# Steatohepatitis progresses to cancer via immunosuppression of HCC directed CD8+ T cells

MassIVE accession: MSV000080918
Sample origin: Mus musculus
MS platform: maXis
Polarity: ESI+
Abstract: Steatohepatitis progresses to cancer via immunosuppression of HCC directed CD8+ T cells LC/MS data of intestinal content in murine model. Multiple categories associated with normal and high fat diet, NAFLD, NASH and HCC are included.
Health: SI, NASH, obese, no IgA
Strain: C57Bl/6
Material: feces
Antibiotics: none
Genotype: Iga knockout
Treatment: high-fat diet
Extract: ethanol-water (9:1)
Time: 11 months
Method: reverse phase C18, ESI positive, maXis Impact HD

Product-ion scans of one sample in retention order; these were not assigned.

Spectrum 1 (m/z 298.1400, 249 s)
(287.1313,100)
(278.1245,58)
(199.9896,52)
(86.0994,36)
(241.1989,35)
(181.9816,34)
(95.0897,32)
(166.0746,31)
(295.8268,31)
(237.2175,30)
(256.9438,30)
(119.0883,30)
(199.1469,29)
(248.0964,28)
(269.1245,28)
(164.9442,27)
(85.0663,24)
(183.9941,24)
(197.1301,24)
(298.1422,24)
(223.0684,23)
(133.1029,22)
(145.1027,21)
(163.1501,21)
(185.9726,21)
(283.1441,21)
(291.2153,21)
(108.0123,20)

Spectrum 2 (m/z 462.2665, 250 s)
(462.2623,100)
(126.0247,47)
(199.1467,36)
(157.1389,29)
(159.1150,28)
(227.1767,23)
(187.1437,19)
(262.1685,16)
(337.2404,16)
(84.0346,15)
(319.2439,15)
(309.2521,15)
(309.1555,14)
(433.6749,14)
(445.1812,14)
(215.1715,13)
(164.0456,13)
(217.1405,13)
(460.4915,13)
(185.1336,12)
(319.3463,12)
(269.1330,12)
(178.1305,12)
(409.8524,12)
(446.2464,12)
(91.0550,11)
(411.4501,11)
(133.0990,11)

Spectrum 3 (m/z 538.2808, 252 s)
(538.2792,100)
(148.0047,64)
(536.2686,37)
(502.2590,21)
(484.2519,17)
(411.2477,12)
(520.2697,12)
(503.2692,6)
(413.2638,6)
(490.2456,6)
(482.2824,5)
(518.2558,5)
(521.2695,4)
(393.2423,4)
(518.2263,4)
(485.2488,4)
(227.1733,4)
(150.0018,3)
(464.2531,3)
(462.2746,3)
(499.7534,3)
(395.2544,3)
(500.2383,3)
(504.2443,2)
(126.0226,2)
(412.2599,2)
(499.2534,2)
(535.5685,2)

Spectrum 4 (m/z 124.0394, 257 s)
(124.0399,100)
(121.0388,6)

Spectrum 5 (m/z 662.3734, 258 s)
(245.1127,100)
(496.3085,22)
(129.1036,16)
(86.0968,15)
(583.3368,15)
(246.1107,12)
(633.6897,12)
(230.1131,9)
(660.8724,9)
(373.1802,9)
(547.3808,8)
(497.3195,8)
(634.3605,8)
(170.1327,8)
(542.2589,8)
(475.7935,7)
(296.1964,7)
(314.1984,7)
(497.2815,7)
(499.3055,7)
(342.1790,7)
(525.3057,7)
(101.0738,7)
(659.4081,7)
(555.3230,7)
(298.1714,7)
(297.1856,7)
(299.1764,6)

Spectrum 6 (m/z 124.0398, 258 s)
(124.0408,100)
(80.0492,4)

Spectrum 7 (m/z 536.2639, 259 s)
(536.2631,100)
(148.0031,60)
(518.2537,44)
(147.0761,21)
(520.2636,19)
(411.2508,19)
(462.2720,14)
(503.2596,14)
(130.0505,14)
(393.2432,13)
(480.2721,13)
(519.2606,13)
(129.0674,12)
(199.1432,11)
(337.2471,11)
(481.2674,10)
(336.2440,10)
(534.2281,9)
(315.2105,8)
(424.2414,8)
(522.5555,8)
(533.3082,8)
(150.0717,8)
(408.2226,8)
(521.2398,8)
(518.5936,8)
(166.0170,8)
(447.1990,8)

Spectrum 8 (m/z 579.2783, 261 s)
(556.2629,100)
(538.2491,81)
(539.2582,35)
(520.2419,22)
(558.2668,15)
(557.2590,14)
(540.2424,8)
(326.1817,6)
(502.2698,6)
(558.2234,6)
(574.2649,6)
(294.1853,6)
(554.2557,6)
(222.9906,5)
(521.2455,5)
(381.3032,5)
(567.8060,5)
(327.6746,5)
(577.6905,5)
(579.2859,5)
(223.1749,4)
(464.2736,4)
(547.2538,4)
(571.7886,4)
(577.3125,4)
(538.9374,4)
(577.4622,4)
(451.8416,4)

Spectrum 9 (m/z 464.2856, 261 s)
(464.2794,100)
(339.2828,17)
(302.1427,16)
(159.0914,14)
(163.1101,14)
(208.0755,14)
(321.2597,13)
(235.9852,10)
(147.1165,9)
(384.2510,9)
(153.1326,8)
(446.2903,8)
(135.1135,8)
(126.0275,8)
(86.0995,8)
(189.1641,8)
(462.2680,8)
(185.1402,8)
(311.2045,7)
(444.2845,7)
(76.9094,7)
(187.0772,7)
(187.1526,7)
(338.2637,7)
(445.7112,7)
(151.0767,6)
(281.2319,6)
(394.1226,6)

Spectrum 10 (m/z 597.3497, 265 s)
(496.3063,100)
(572.2579,97)
(462.2686,83)
(86.0994,82)
(539.8268,80)
(554.2472,74)
(536.2320,55)
(480.2771,49)
(595.3591,47)
(116.0680,45)
(455.2662,39)
(497.3214,38)
(498.3040,38)
(583.3157,36)
(476.2893,36)
(518.2261,33)
(540.3194,32)
(573.2729,32)
(147.1160,31)
(338.2558,31)
(597.3439,31)
(199.1038,29)
(459.1705,29)
(475.7919,29)
(120.0804,26)
(397.2430,26)
(337.2625,25)
(584.3317,25)

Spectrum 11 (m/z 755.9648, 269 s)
(755.9633,100)
(86.0975,31)
(244.0905,22)
(215.1032,19)
(648.9144,16)
(592.8827,14)
(260.1932,13)
(197.1313,12)
(571.3029,11)
(752.3923,11)
(453.2364,10)
(487.3301,10)
(327.1983,10)
(129.1038,10)
(246.1450,10)
(628.3100,10)
(357.1735,9)
(381.1409,9)
(393.1924,9)
(431.1765,9)
(699.3670,9)
(754.3022,9)
(508.1808,8)
(708.3395,8)
(441.1212,8)
(586.3934,8)
(556.7988,8)
(166.1561,8)

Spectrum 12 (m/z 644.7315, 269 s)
(644.7349,100)
(244.1638,56)
(357.2478,30)
(212.1061,29)
(546.8511,29)
(86.0994,28)
(552.2397,25)
(441.3006,23)
(200.1017,23)
(325.1892,21)
(582.3410,20)
(187.1464,20)
(420.7546,19)
(570.2239,19)
(547.8622,18)
(547.3542,18)
(569.3990,17)
(583.3524,17)
(536.2422,17)
(568.8608,16)
(129.1019,16)
(185.1070,16)
(547.3314,16)
(197.1269,15)
(173.1256,14)
(640.4423,14)
(494.4464,14)
(412.2582,14)
